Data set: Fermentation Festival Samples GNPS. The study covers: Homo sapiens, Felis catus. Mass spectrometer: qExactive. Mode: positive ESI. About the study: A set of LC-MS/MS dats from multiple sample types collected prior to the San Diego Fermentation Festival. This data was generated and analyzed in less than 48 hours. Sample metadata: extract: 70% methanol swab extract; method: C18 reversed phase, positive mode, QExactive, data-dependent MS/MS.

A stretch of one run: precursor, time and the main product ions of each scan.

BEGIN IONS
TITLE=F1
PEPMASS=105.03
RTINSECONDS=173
103.0544 1
105.0338 100
END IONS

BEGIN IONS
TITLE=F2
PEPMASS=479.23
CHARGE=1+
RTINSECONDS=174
107.0494 100
131.0491 10
133.0648 24
145.0647 7
147.0803 11
149.0596 12
157.0648 9
173.0594 12
187.1116 23
211.1117 7
END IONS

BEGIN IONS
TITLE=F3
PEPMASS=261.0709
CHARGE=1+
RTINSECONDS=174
116.9663 18
133.0648 9
139.9820 16
147.0802 4
149.0232 3
197.0282 3
215.0391 39
225.1272 2
238.0550 100
END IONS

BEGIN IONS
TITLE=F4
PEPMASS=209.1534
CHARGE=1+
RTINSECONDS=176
107.0858 38
109.1014 71
123.0805 100
133.1011 90
149.0596 54
151.1116 77
153.0908 74
173.1322 49
191.1428 37
209.1531 41
END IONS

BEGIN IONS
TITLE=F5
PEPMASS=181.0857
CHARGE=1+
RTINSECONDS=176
105.0337 100
111.0806 3
121.1012 6
123.0441 43
135.1166 3
139.9817 5
163.0749 4
163.1115 3
171.0650 7
181.0847 6
END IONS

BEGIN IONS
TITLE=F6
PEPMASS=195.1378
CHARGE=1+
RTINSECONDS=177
107.0856 50
119.0856 74
133.1011 31
135.1167 100
137.0959 70
154.0621 38
159.1166 62
165.0543 32
177.1272 65
195.1372 57
END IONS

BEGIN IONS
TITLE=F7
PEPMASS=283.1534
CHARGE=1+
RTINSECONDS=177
135.1169 24
137.0959 20
163.1114 31
183.1010 28
205.1221 35
223.1323 48
227.1280 19
247.1321 46
265.1427 71
283.1507 100
END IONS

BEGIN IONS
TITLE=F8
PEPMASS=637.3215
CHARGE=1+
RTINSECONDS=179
129.1023 2
343.1643 28
344.1723 100
469.2557 8
512.2378 12
637.3209 8
END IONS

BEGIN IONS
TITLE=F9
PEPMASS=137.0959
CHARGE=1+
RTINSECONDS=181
107.0860 2
109.0650 15
109.1014 54
117.0697 3
119.0488 2
119.0855 35
122.0362 2
137.0960 100
END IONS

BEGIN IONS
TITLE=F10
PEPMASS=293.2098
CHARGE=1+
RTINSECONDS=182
105.0703 61
107.0858 79
123.0805 100
125.0962 73
127.1119 61
135.0801 63
135.1167 66
147.1166 65
149.0958 59
168.1018 69
END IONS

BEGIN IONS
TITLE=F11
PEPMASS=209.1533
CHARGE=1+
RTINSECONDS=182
107.0857 21
109.0650 19
109.1014 81
111.0807 34
127.0753 37
133.1011 57
151.1115 30
153.0908 100
173.1323 28
209.1533 21
END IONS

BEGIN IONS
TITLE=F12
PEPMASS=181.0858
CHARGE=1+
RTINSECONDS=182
105.0337 100
107.0856 6
121.1012 16
123.0441 82
123.0801 5
135.0803 4
135.1165 8
139.9819 13
163.1112 8
181.0865 6
END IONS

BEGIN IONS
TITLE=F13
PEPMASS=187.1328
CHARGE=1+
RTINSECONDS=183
105.0703 7
109.1013 14
123.1169 100
133.1013 33
145.0646 21
151.1114 8
159.0799 8
159.1166 8
169.1217 8
187.1308 21
END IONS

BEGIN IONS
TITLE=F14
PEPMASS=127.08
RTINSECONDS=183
109.0289 4
109.0651 47
109.1014 100
116.9662 10
END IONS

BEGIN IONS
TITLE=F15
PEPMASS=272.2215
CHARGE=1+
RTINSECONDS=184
127.0753 29
127.8568 3
139.0750 32
149.0595 47
149.0955 7
151.0750 17
153.0909 6
219.1374 26
226.1044 16
237.1481 100
END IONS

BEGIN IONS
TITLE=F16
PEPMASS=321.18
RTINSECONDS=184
108.0810 47
126.0913 37
136.0755 13
150.0911 81
168.1016 100
178.0860 63
196.0966 27
233.1644 10
275.1748 35
303.1696 11
END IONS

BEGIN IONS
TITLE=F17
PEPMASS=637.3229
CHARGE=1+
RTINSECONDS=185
343.1646 29
344.1725 100
469.2567 9
512.2383 11
637.3217 8
END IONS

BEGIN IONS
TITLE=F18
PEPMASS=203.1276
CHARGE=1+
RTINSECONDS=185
107.0856 5
111.1169 18
112.1123 10
121.1013 69
129.1388 7
138.9861 6
139.1116 100
149.0959 8
185.1172 7
203.1272 26
END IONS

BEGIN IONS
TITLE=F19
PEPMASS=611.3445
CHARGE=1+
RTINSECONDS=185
129.1024 10
180.1024 11
343.1637 16
344.1725 19
345.1807 20
468.2484 100
470.2646 26
486.2585 42
593.3320 28
611.3434 65
END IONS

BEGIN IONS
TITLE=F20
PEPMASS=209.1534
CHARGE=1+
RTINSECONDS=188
107.0858 42
121.1012 29
123.1169 39
133.1012 49
139.1116 100
151.1116 41
153.0909 34
173.1324 28
191.1431 29
209.1533 72
END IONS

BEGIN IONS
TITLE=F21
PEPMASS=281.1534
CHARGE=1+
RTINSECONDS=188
105.0700 3
107.0494 100
121.0649 7
133.0647 66
145.0647 4
147.0803 37
159.0802 3
161.0959 17
173.0958 3
187.1115 41
END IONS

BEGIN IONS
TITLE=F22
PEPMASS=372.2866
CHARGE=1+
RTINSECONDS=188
146.1174 35
199.1802 100
227.1750 12
259.2006 11
286.0091 5
END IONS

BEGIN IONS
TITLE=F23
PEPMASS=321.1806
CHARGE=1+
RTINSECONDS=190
108.0810 41
126.0914 39
136.0755 12
150.0912 75
168.1017 100
178.0860 60
196.0965 24
233.1644 10
275.1748 34
303.1694 10
END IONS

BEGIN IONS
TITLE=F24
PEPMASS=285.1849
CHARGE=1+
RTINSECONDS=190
107.0857 33
131.0855 21
145.1009 18
183.1169 21
191.1063 17
197.1323 23
211.1476 21
229.1221 29
239.1790 100
285.1850 82
END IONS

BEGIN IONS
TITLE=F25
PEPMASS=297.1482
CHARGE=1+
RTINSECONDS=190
105.0701 9
107.0495 45
107.0857 3
109.0651 5
125.0958 4
133.0648 100
137.0598 3
159.0799 3
191.1062 4
279.1584 3
END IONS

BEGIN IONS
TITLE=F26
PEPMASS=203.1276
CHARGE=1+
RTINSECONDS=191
107.0858 7
111.1171 11
121.1013 68
129.1387 8
138.9858 9
139.1116 100
147.1166 8
149.0960 10
185.1166 7
203.1274 31
END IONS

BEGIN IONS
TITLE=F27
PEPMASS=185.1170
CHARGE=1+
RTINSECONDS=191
107.0859 15
109.1016 4
111.1171 14
121.1012 100
131.0856 10
139.1116 45
149.0955 8
167.1065 6
167.1429 6
185.1151 11
END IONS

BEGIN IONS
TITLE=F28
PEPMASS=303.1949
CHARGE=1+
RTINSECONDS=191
107.0857 20
119.0858 19
131.0854 22
180.1015 27
203.1065 19
211.1480 28
229.1221 22
239.1789 100
257.1908 23
285.1844 69
END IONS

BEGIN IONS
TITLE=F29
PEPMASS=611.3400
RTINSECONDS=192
120.0810 4
180.1017 4
301.1541 18
329.1466 5
343.1647 21
344.1725 56
468.2485 100
469.2555 5
593.3327 36
611.3406 15
END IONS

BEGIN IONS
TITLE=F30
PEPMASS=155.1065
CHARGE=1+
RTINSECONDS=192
101.0600 9
109.0652 5
109.1014 100
113.0599 21
113.9638 28
119.0856 32
127.1117 26
131.9738 6
137.0960 36
155.1064 30
END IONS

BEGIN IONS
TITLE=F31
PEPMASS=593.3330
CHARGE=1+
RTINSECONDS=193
325.1546 2
343.1646 35
344.1725 100
345.1799 12
468.2485 38
469.2565 9
470.2640 9
593.3324 26
END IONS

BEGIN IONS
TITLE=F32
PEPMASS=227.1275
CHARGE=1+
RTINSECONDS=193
107.0857 22
109.1012 17
119.0856 11
121.1012 19
125.0961 11
135.1167 62
145.1010 29
163.1115 100
181.1219 19
227.1272 78
END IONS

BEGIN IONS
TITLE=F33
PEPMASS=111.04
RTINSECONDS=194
111.0442 49
111.0806 100
END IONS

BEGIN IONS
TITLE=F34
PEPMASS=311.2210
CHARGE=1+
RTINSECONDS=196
105.0701 54
107.0858 100
123.0805 74
125.0961 90
127.1117 83
155.1064 58
175.1477 61
189.1271 61
193.1585 75
275.2000 87
END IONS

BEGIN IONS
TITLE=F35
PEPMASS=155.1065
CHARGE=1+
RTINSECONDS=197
101.0602 9
109.0652 2
109.1014 100
113.0598 16
113.9638 30
119.0856 27
127.1119 25
131.9744 3
137.0959 37
155.1065 26
END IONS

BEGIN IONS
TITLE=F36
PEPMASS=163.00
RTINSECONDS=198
105.0337 2
116.9663 23
119.0492 4
139.9820 100
145.0646 3
END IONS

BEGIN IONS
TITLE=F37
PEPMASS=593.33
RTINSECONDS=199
325.1536 2
343.1645 35
344.1724 100
468.2484 16
469.2563 8
593.3326 11
END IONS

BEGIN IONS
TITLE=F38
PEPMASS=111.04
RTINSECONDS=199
106.4220 100
END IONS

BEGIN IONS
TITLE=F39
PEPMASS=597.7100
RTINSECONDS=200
166.0859 3
345.1799 15
346.1834 33
347.1860 29
470.2635 8
471.2673 45
472.2701 100
473.2726 4
END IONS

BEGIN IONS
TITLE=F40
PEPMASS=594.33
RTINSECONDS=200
299.1754 3
300.1816 9
301.1858 7
343.1647 25
344.1712 100
345.1759 100
468.2487 5
469.2521 25
470.2623 21
594.3358 26
END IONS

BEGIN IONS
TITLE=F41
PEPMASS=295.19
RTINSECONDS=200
121.1013 10
123.0805 5
125.0597 23
127.1117 22
135.1167 6
155.1065 9
163.1114 16
181.1221 15
191.1064 21
209.1169 100
END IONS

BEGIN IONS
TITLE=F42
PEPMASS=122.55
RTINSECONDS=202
100.0248 26
105.0341 16
116.9662 100
117.9664 43
118.0346 6
END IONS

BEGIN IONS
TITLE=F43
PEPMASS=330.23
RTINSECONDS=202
127.1117 10
155.1063 7
181.1221 5
191.1061 6
197.1170 6
209.1169 100
259.1685 5
277.1794 12
295.1898 22
330.2267 10
END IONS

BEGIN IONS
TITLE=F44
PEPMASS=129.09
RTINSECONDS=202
101.0600 10
111.0807 75
111.1172 5
111.9684 19
129.0909 100
END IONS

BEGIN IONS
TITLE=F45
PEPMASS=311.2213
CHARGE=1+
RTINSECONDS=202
105.0701 52
107.0858 94
123.0805 47
125.0961 74
127.1117 75
155.1064 58
175.1480 73
189.1270 59
193.1585 100
275.1999 43
END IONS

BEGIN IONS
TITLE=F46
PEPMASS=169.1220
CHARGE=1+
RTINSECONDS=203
105.0702 18
107.0857 100
109.0649 13
109.1014 76
111.0807 14
123.1169 34
125.0963 9
133.1010 30
151.1116 52
169.1223 25
END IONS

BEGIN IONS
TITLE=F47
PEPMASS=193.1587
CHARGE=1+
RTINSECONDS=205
105.0701 11
107.0858 20
119.0856 18
123.1169 5
133.1011 42
135.1167 100
137.0959 5
147.1167 10
175.1479 50
193.1585 27
END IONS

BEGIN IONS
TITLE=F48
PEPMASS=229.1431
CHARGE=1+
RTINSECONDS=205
105.0702 20
109.1014 38
119.0856 18
121.1014 14
123.1171 22
147.1166 100
157.1012 20
165.1271 47
175.1113 22
229.1424 99
END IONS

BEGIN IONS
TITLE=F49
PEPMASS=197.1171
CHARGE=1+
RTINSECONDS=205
105.0701 52
107.0859 50
109.1014 100
119.0855 15
123.1171 20
133.1010 87
151.1115 34
155.1428 37
179.1069 16
197.1168 18
END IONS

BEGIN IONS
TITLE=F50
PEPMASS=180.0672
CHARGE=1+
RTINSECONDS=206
105.0338 100
114.9710 2
115.0069 8
120.0808 6
133.0171 23
138.0911 3
151.0277 10
174.9841 11
175.0272 3
180.0663 3
END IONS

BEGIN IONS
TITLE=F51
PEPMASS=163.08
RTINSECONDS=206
105.0338 100
139.9820 19
END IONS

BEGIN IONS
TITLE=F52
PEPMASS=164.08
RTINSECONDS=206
105.0337 45
106.0371 100
116.9662 3
117.9662 5
139.9819 7
140.9818 22
164.0786 56
END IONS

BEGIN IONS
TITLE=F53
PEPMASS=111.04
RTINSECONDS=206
111.0442 68
111.0805 100
111.1608 3
END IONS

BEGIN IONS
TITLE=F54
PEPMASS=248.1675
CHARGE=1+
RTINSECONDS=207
107.0859 10
109.1013 6
111.0805 5
111.1170 6
115.0755 2
135.1167 77
143.0888 7
153.1272 100
171.1377 21
231.1410 60
END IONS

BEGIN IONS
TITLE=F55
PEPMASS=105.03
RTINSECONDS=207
103.0545 2
105.0338 100
END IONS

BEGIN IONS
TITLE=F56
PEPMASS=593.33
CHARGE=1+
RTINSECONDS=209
285.1588 4
299.1747 34
300.1826 100
410.2431 3
424.2564 2
425.2665 20
468.2485 13
593.3309 17
END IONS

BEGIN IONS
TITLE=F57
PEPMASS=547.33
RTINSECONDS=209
126.0913 5
180.1014 3
271.1432 5
272.1512 23
297.1592 33
298.1670 100
422.2430 97
423.2511 8
547.3333 31
END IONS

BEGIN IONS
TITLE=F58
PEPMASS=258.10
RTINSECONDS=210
105.0337 100
163.0751 8
179.0011 18
191.0588 25
197.0118 79
209.0694 6
215.0221 27
237.0428 5
249.0999 6
258.1000 7
END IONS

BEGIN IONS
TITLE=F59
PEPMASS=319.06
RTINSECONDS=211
105.0337 11
202.9805 3
220.9919 19
243.0127 16
261.0231 100
301.0529 3
END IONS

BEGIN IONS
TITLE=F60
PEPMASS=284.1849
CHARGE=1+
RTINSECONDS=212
105.0338 38
106.0374 7
163.0752 100
205.0015 5
216.8841 3
220.9931 5
244.0643 16
261.0236 5
END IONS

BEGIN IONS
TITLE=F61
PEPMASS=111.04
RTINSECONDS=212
100.5102 100
END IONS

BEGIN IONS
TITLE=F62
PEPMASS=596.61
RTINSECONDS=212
129.1014 5
168.1010 4
184.0729 31
283.9359 3
345.1790 26
346.1831 34
470.2645 26
471.2671 100
471.3253 3
486.9465 3
END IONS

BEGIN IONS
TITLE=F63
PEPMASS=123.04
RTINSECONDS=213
100.0246 11
105.0337 100
105.0702 2
116.9668 4
117.9662 10
END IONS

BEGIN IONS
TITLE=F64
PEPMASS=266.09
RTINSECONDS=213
105.0337 100
130.9790 14
148.9893 7
150.9840 9
163.0751 29
182.9736 12
200.9840 6
212.9835 6
235.0047 21
253.0152 39
END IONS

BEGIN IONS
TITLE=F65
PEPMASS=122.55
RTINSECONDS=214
100.0245 9
105.0337 100
116.9664 29
117.9664 5
END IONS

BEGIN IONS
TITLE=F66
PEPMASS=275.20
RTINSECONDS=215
105.0701 30
107.0858 14
119.0856 31
131.0855 14
133.1011 51
145.1010 18
147.1165 32
252.0706 23
257.1895 15
275.2000 100
END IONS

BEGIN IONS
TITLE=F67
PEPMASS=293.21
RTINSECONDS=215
105.0701 27
107.0857 47
119.0856 27
121.1013 22
133.1010 39
145.1010 22
147.1166 31
149.0959 26
257.1893 21
275.1999 100
END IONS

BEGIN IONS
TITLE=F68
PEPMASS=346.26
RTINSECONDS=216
107.0857 54
109.1013 42
125.0961 39
133.1010 52
149.1323 68
155.1064 48
159.1166 42
173.1172 80
195.1378 68
275.1999 100
END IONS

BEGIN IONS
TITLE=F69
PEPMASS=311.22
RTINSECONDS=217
107.0857 47
109.1014 35
119.0855 35
121.1012 36
125.0961 46
133.1011 40
147.1168 30
163.1114 30
275.2000 100
293.2103 35
END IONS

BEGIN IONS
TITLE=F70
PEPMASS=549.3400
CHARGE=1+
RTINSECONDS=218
299.1746 36
300.1825 100
301.1903 6
424.2582 24
425.2662 15
426.2740 10
549.3441 19
END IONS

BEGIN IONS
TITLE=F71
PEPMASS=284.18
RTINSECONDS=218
105.0337 46
106.0371 20
117.0908 9
163.0750 100
179.0009 3
197.0116 25
215.0223 4
220.9923 3
244.0637 5
248.1710 3
END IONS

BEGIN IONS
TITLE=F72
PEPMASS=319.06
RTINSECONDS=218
105.0337 17
116.9662 3
202.9808 5
220.9919 32
243.0125 17
261.0231 100
275.0386 60
301.0542 28
319.0648 22
END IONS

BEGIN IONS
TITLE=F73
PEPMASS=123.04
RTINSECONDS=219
105.0337 100
END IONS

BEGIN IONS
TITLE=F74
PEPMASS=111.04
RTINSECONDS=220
101.3845 100
END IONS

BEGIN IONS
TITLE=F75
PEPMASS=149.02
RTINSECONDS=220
105.0337 89
107.0856 4
121.0286 15
121.0393 2
121.1012 4
131.0488 4
149.0232 100
END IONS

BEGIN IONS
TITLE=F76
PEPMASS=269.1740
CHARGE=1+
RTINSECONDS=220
107.0857 77
121.1013 56
131.0854 43
133.1012 40
135.1166 40
149.1323 100
159.1165 93
165.1270 92
177.1269 49
269.1750 74
END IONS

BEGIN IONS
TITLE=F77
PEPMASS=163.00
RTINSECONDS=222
105.0338 100
116.9663 6
139.9820 54
END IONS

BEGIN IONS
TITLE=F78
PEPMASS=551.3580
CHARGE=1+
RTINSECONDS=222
301.1904 30
426.2744 100
551.3596 32
END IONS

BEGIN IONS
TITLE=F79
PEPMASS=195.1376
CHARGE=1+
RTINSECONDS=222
107.0858 47
109.1015 33
119.0856 65
133.1011 27
135.1167 74
137.0960 29
149.1322 51
153.1272 30
177.1273 34
195.1376 100
END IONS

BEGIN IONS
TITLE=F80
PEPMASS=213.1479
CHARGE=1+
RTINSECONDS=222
107.0860 44
109.1014 34
119.0855 51
133.1011 24
135.1167 75
149.1323 83
153.1273 53
167.1429 27
177.1272 30
195.1378 100
END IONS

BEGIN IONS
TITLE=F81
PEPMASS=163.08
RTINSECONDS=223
105.0337 100
116.9662 10
139.9819 88
END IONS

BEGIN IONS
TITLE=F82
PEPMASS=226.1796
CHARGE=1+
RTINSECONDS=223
107.0857 19
121.1010 18
124.1122 9
149.1324 15
163.1477 46
180.1744 100
181.1585 14
185.1008 13
198.1847 14
226.1797 75
END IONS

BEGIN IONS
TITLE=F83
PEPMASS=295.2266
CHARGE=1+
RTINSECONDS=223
107.0857 70
109.1013 48
119.0856 41
121.1013 59
125.0960 100
133.1012 55
135.1165 51
151.1115 55
175.1113 38
277.2158 91
END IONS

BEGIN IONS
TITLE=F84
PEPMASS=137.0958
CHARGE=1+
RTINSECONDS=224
107.0857 8
109.0650 20
109.1013 96
119.0492 2
119.0856 13
122.0360 5
137.0960 100
END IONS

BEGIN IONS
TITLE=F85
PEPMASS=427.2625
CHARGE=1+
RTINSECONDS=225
123.0801 2
125.0963 2
183.0993 6
189.1116 2
211.0938 58
217.1429 21
239.1249 15
245.1373 5
267.1199 26
427.2689 100
END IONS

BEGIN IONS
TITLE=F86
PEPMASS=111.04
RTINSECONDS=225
111.0443 46
111.0806 100
111.1080 4
END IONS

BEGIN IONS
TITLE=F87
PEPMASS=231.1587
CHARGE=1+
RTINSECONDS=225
107.0858 11
109.1016 7
111.0806 11
121.1011 12
125.0960 5
149.1323 100
167.1428 87
173.0959 21
185.1534 14
213.1266 5
END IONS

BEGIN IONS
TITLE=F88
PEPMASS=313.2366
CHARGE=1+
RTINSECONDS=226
107.0857 55
109.1014 75
121.1011 62
125.0960 53
133.1010 48
135.1166 49
139.1116 55
147.1165 56
149.1322 54
277.2155 100
END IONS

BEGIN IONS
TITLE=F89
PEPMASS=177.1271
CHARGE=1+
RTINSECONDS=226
105.0700 6
107.0858 6
117.0699 10
121.1011 5
131.0853 12
133.1011 22
135.1167 8
149.1323 14
159.1166 37
177.1271 100
END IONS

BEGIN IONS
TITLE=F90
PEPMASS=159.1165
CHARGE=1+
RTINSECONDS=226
105.0701 6
115.0543 2
117.0700 29
128.9508 2
129.0699 1
131.0854 31
135.9451 1
144.0929 1
157.1011 1
159.1166 100
END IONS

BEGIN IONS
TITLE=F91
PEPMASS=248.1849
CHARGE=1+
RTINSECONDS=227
101.0961 2
107.0857 5
109.1013 6
111.0805 5
121.1011 3
129.0912 3
149.1323 69
167.1428 100
185.1534 68
231.1584 8
END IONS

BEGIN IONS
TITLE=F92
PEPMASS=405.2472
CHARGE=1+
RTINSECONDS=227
107.0858 21
125.0961 100
143.1064 14
171.1012 23
189.1118 93
217.1430 45
227.1273 43
245.1378 48
369.2274 12
387.2378 25
END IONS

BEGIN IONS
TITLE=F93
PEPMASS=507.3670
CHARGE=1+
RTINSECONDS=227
107.0857 39
121.1012 41
133.1010 37
135.1165 32
139.1116 37
147.1167 51
151.1114 39
161.1322 33
277.2157 100
295.2262 40
END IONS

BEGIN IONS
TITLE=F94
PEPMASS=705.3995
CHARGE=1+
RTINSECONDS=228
253.0547 12
275.0752 12
279.0699 20
293.0856 15
339.1429 18
357.1533 25
375.1634 51
375.2113 100
393.1522 12
411.1639 16
END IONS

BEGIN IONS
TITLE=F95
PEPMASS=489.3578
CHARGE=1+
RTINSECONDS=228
107.0856 34
109.1014 31
121.1010 37
131.0856 36
133.1010 30
145.1015 36
151.1117 70
453.3360 70
471.3448 100
489.3571 51
END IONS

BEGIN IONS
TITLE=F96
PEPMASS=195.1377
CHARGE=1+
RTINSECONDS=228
107.0857 53
117.0700 35
121.1012 24
131.0855 32
133.1011 86
135.1166 100
149.1323 78
159.1167 58
177.1271 43
195.1377 88
END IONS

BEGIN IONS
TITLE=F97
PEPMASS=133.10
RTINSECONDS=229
105.0701 68
131.0855 3
133.1010 100
END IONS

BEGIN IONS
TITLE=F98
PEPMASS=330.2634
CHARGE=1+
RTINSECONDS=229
107.0855 19
109.1014 64
125.0963 27
135.1172 18
149.1325 26
155.1064 66
173.1170 100
195.1377 23
277.2148 39
330.2635 37
END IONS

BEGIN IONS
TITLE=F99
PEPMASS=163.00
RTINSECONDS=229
105.0337 35
116.9662 25
139.9819 100
END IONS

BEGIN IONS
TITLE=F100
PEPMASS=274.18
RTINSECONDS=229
105.0701 8
119.0855 16
121.1013 7
123.0805 5
133.1012 11
135.1167 18
137.1323 100
161.1322 59
179.1427 32
257.1567 4
END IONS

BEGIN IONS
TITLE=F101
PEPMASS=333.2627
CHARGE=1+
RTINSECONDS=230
107.0858 25
109.1014 59
113.0963 58
121.1012 32
123.1168 43
133.1010 48
135.1167 34
149.1325 49
261.2208 36
279.2307 100
END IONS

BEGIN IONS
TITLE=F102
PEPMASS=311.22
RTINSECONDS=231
107.0857 44
109.1015 38
119.0855 25
121.1012 36
123.0804 39
125.0961 58
133.1015 27
163.1118 31
275.1997 100
293.2103 87
END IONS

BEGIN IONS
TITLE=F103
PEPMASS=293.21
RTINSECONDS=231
107.0858 49
109.1013 37
121.1012 37
133.1011 39
137.0959 39
149.0959 38
151.1115 54
168.1018 43
275.2002 100
293.2103 96
END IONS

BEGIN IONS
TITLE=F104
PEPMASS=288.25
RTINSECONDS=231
109.1015 3
112.0759 5
137.0595 11
186.1846 3
203.0699 69
222.2211 22
232.2055 8
234.2210 9
250.2159 17
252.2317 100
END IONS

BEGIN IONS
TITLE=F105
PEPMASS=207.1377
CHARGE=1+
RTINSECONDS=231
107.0858 39
109.0652 31
119.0855 28
135.0802 36
137.0959 31
147.1166 59
149.0960 41
171.1167 29
189.1272 100
207.1376 85
END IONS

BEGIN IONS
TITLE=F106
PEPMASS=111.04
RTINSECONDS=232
110.3139 3
111.0442 68
111.0806 100
END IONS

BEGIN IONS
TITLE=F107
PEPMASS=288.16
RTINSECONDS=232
112.0757 7
137.0595 16
175.0749 3
203.0699 100
222.2212 17
232.2053 7
234.2209 7
250.2159 12
252.2316 81
288.1588 47
END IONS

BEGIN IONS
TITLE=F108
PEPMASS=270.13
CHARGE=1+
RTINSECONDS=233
136.1118 2
176.1431 45
184.0522 11
194.0729 7
212.0833 58
252.1145 100
END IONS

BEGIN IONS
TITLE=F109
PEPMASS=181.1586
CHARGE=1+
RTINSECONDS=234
107.0858 46
109.1016 17
111.0806 14
121.1013 44
123.1170 10
135.1166 18
139.9819 25
163.1117 11
163.1479 100
181.1584 85
END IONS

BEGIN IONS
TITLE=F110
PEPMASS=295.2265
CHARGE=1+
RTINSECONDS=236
105.0702 48
107.0857 65
109.1014 50
121.1014 78
125.0960 47
133.1012 58
135.1166 60
151.1113 73
163.1115 55
277.2156 100
END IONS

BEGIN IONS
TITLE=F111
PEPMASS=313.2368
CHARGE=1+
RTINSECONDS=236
107.0858 49
121.1013 64
123.1170 53
135.1171 39
139.1115 45
147.1166 100
151.1115 42
163.1113 40
165.1274 52
277.2153 50
END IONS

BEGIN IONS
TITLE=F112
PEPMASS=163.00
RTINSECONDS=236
105.0337 20
116.9663 20
139.9819 100
END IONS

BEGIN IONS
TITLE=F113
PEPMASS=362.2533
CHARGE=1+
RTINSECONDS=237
107.0857 35
109.1014 42
125.0961 88
139.1116 38
189.1118 48
193.1223 47
209.1167 48
213.1120 53
263.2002 30
291.1948 100
END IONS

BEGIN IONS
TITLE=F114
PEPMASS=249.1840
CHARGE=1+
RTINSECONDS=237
107.0857 31
119.0858 21
121.1013 59
133.1011 28
137.0962 26
145.1012 20
161.0960 88
163.1116 20
231.1739 28
249.1844 100
END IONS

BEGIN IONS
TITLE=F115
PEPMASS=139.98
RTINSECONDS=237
116.9662 100
139.9820 72
END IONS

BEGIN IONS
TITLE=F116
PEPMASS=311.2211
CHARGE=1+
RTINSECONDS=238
107.0858 32
109.1014 26
121.1012 21
125.0961 48
135.1166 21
149.0957 24
163.1115 55
275.1997 54
293.2104 100
311.2181 43
END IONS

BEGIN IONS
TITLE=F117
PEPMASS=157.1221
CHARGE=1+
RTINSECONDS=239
101.0600 6
111.0807 2
111.1169 17
115.9641 7
121.1012 54
129.0696 6
139.0752 5
139.1116 100
157.1220 73
END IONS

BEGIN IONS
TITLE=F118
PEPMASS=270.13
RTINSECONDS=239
136.1121 3
176.1431 46
184.0521 10
194.0733 6
212.0833 50
252.1144 100
END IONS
